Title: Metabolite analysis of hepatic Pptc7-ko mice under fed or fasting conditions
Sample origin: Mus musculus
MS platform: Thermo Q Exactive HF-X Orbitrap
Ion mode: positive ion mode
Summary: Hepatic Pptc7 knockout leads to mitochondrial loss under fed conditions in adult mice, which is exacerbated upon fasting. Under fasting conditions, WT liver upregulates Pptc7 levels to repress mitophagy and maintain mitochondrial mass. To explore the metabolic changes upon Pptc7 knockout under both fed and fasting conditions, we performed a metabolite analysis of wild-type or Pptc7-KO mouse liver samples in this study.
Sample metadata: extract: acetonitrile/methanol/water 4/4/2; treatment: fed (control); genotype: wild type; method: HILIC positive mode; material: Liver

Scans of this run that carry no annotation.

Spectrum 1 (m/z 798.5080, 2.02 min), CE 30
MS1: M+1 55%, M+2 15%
top, >70% at m/z 136.0620.

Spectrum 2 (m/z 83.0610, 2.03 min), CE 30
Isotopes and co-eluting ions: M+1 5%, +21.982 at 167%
top, >70% at m/z 83.0611.
low, <10% at m/z 56.0502.

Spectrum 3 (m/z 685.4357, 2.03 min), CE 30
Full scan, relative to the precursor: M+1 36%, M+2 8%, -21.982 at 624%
top, >70% at m/z 685.4358.
low, <10% at m/z 670.4138.

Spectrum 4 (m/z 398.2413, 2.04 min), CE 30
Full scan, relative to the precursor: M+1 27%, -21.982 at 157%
top, >70% at m/z 398.2416.
low, <10% at m/z 398.4350.

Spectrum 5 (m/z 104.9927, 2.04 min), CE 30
top, >70% at m/z 60.0816 61.0848.
high, 30-70% at m/z 85.0415 67.9533 90.9174.

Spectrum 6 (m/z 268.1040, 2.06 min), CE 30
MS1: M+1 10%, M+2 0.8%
top, >70% at m/z 136.0620.
low, <10% at m/z 268.1041.

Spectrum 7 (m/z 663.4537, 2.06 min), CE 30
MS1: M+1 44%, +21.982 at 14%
top, >70% at m/z 495.2662.
high, 30-70% at m/z 439.2035.
mid, 10-30% at m/z 551.3287.
low, <10% at m/z 383.1408 57.0706.

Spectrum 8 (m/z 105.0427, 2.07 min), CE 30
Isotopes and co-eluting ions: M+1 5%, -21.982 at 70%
top, >70% at m/z 61.0848 60.0815.
high, 30-70% at m/z 62.8980.

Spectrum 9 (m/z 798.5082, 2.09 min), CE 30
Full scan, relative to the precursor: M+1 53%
top, >70% at m/z 136.0621.

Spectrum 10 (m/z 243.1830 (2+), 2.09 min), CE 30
top, >70% at m/z 102.0919.
high, 30-70% at m/z 302.1965 123.1172.
mid, 10-30% at m/z 243.1832 62.0608 424.3058.
low, <10% at m/z 81.0706 303.1998 128.1072 103.0952 184.1698.

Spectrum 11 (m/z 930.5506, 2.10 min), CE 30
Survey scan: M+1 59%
top, >70% at m/z 136.0621.
mid, 10-30% at m/z 268.1043.

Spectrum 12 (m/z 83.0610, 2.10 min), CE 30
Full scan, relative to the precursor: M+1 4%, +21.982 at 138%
top, >70% at m/z 83.0611.
low, <10% at m/z 56.0503.

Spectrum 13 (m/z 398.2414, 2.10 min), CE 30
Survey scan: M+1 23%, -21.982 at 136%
top, >70% at m/z 398.2417.
low, <10% at m/z 398.4352.

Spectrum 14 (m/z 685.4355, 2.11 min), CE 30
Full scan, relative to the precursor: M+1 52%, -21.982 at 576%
top, >70% at m/z 685.4359.
low, <10% at m/z 670.4121.

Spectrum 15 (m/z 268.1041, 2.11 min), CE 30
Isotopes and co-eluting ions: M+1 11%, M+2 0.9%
top, >70% at m/z 136.0620.
low, <10% at m/z 268.1039.

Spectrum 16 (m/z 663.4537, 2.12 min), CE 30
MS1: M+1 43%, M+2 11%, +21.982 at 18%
top, >70% at m/z 495.2660.
high, 30-70% at m/z 439.2033.
mid, 10-30% at m/z 551.3286.
low, <10% at m/z 383.1406 57.0706.

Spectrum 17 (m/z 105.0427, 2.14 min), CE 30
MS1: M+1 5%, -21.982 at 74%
top, >70% at m/z 61.0848 57.9811 60.0815 55.9698.
high, 30-70% at m/z 52.9347.

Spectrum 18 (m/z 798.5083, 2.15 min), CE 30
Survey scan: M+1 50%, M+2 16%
top, >70% at m/z 136.0620.
low, <10% at m/z 495.2661.

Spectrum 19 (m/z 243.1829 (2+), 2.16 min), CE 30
top, >70% at m/z 102.0919.
high, 30-70% at m/z 302.1964 123.1172.
mid, 10-30% at m/z 243.1831 62.0608 424.3058.
low, <10% at m/z 303.1996 81.0705 128.1072 103.0951 184.1698 425.3092 84.0814 124.1205.

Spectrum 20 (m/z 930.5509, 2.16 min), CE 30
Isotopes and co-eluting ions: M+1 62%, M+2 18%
top, >70% at m/z 136.0621.
mid, 10-30% at m/z 268.1043.

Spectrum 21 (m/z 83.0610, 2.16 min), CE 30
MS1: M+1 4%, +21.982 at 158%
top, >70% at m/z 83.0611.
low, <10% at m/z 56.0503.

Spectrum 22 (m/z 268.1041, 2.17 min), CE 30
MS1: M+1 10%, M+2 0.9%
top, >70% at m/z 136.0621.
low, <10% at m/z 268.1042.

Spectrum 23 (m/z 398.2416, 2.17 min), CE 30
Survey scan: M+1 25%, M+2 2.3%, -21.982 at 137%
top, >70% at m/z 398.2417.
low, <10% at m/z 398.4357.

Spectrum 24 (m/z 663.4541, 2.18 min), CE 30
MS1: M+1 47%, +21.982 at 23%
top, >70% at m/z 495.2661.
high, 30-70% at m/z 439.2035.
mid, 10-30% at m/z 551.3287.
low, <10% at m/z 383.1407 57.0706.

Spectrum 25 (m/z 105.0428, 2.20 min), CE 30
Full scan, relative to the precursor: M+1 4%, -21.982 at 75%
top, >70% at m/z 61.0848 60.0815.
high, 30-70% at m/z 59.0249 66.9552 66.9985 91.9907.

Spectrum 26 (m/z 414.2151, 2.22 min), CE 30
top, >70% at m/z 414.2150.
low, <10% at m/z 396.2259.

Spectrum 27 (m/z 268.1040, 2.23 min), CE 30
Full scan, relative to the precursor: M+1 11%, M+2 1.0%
top, >70% at m/z 136.0620.
low, <10% at m/z 268.1041.

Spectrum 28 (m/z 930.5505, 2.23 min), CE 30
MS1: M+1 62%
top, >70% at m/z 136.0621.
mid, 10-30% at m/z 268.1043.

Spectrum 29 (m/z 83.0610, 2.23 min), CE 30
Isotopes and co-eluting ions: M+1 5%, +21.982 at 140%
top, >70% at m/z 83.0611.
low, <10% at m/z 56.0503.

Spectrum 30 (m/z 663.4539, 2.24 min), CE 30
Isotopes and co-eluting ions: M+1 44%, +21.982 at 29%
top, >70% at m/z 495.2663.
high, 30-70% at m/z 439.2036.
mid, 10-30% at m/z 551.3288.
low, <10% at m/z 383.1407 57.0707.

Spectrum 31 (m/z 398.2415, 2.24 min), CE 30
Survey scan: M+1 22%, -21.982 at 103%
top, >70% at m/z 398.2419.
low, <10% at m/z 398.4355.

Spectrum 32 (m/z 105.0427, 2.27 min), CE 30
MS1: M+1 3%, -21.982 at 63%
top, >70% at m/z 61.0849 60.0815.
high, 30-70% at m/z 61.9720 57.8915.

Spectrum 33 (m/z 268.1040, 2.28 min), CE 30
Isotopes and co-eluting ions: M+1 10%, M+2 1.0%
top, >70% at m/z 136.0621.
low, <10% at m/z 268.1042.

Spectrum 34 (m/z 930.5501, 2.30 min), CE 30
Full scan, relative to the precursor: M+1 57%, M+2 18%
top, >70% at m/z 136.0620.
mid, 10-30% at m/z 268.1042.

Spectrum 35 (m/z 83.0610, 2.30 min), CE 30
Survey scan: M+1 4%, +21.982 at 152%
top, >70% at m/z 83.0610.
low, <10% at m/z 56.0502.

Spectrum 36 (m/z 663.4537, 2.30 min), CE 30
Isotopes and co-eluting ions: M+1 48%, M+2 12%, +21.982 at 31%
top, >70% at m/z 495.2662.
high, 30-70% at m/z 439.2035.
mid, 10-30% at m/z 551.3288.
low, <10% at m/z 383.1408 57.0706.

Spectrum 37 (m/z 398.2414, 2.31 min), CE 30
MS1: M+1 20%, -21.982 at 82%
top, >70% at m/z 398.2418.
low, <10% at m/z 398.4348.

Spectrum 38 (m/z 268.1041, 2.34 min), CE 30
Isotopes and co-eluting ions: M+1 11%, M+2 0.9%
top, >70% at m/z 136.0620.
low, <10% at m/z 268.1040.

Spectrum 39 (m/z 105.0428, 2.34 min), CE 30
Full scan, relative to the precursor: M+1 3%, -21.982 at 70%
top, >70% at m/z 61.0849 60.0814.
high, 30-70% at m/z 70.8927 71.8887 56.9594.

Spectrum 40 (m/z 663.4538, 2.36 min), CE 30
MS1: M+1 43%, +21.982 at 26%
top, >70% at m/z 495.2663.
high, 30-70% at m/z 439.2036.
mid, 10-30% at m/z 551.3289.
low, <10% at m/z 383.1409 57.0706.

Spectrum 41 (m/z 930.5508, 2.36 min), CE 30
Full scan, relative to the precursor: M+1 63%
top, >70% at m/z 136.0620.
mid, 10-30% at m/z 268.1041.

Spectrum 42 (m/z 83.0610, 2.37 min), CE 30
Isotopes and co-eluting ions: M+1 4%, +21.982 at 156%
top, >70% at m/z 83.0611.
low, <10% at m/z 56.0502.

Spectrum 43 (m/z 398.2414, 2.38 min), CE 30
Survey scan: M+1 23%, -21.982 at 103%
top, >70% at m/z 398.2415.

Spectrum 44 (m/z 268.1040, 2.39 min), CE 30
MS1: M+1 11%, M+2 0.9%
top, >70% at m/z 136.0620.
low, <10% at m/z 268.1041.

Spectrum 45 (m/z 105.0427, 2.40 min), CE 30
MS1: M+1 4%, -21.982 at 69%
top, >70% at m/z 60.0816.
high, 30-70% at m/z 61.0849 59.9506 58.0294.

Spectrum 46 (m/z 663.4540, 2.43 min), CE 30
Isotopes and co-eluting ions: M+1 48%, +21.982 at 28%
top, >70% at m/z 495.2664.
high, 30-70% at m/z 439.2036.
mid, 10-30% at m/z 551.3290 383.1408.
low, <10% at m/z 57.0707.

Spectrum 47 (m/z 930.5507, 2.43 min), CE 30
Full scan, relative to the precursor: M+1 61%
top, >70% at m/z 136.0620.
mid, 10-30% at m/z 268.1042.

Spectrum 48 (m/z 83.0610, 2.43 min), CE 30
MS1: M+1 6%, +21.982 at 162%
top, >70% at m/z 83.0611.
low, <10% at m/z 56.0503.

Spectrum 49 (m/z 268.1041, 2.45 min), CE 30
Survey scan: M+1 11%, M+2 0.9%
top, >70% at m/z 136.0620.
low, <10% at m/z 268.1040.

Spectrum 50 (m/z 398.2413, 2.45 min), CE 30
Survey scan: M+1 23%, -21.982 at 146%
top, >70% at m/z 398.2418.

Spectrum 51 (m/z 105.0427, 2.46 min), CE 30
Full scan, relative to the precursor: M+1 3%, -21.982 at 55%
top, >70% at m/z 94.5626 62.7112 63.2140 55.9916 73.5290 61.5048 86.6033 85.2068 59.1747 55.8794 97.4765 95.7008 91.7218 56.8635.

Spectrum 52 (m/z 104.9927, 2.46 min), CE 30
top, >70% at m/z 66.9625 63.0719 60.0640 60.0815.

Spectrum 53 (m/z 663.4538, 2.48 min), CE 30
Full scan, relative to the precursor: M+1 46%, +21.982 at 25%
top, >70% at m/z 495.2661.
high, 30-70% at m/z 439.2034.
mid, 10-30% at m/z 551.3286.
low, <10% at m/z 383.1407 57.0706.

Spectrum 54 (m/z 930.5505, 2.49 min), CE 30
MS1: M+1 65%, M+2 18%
top, >70% at m/z 136.0620.
mid, 10-30% at m/z 268.1042.

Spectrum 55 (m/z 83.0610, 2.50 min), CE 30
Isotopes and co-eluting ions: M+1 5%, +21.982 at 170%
top, >70% at m/z 83.0610.
low, <10% at m/z 56.0502.

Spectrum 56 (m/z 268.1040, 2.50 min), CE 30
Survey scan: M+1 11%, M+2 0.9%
top, >70% at m/z 136.0620.
low, <10% at m/z 268.1040.

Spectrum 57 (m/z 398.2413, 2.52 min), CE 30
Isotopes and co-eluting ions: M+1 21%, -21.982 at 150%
top, >70% at m/z 398.2416.

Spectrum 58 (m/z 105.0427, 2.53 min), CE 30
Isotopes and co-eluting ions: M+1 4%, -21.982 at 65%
top, >70% at m/z 72.8915 105.0450 81.9641.

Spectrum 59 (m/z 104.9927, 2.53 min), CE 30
top, >70% at m/z 61.0848 60.0815.
high, 30-70% at m/z 77.0674 59.0382.

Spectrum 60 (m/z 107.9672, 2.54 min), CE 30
top, >70% at m/z 81.0454.
mid, 10-30% at m/z 93.0578 80.0503.
low, <10% at m/z 91.0184.
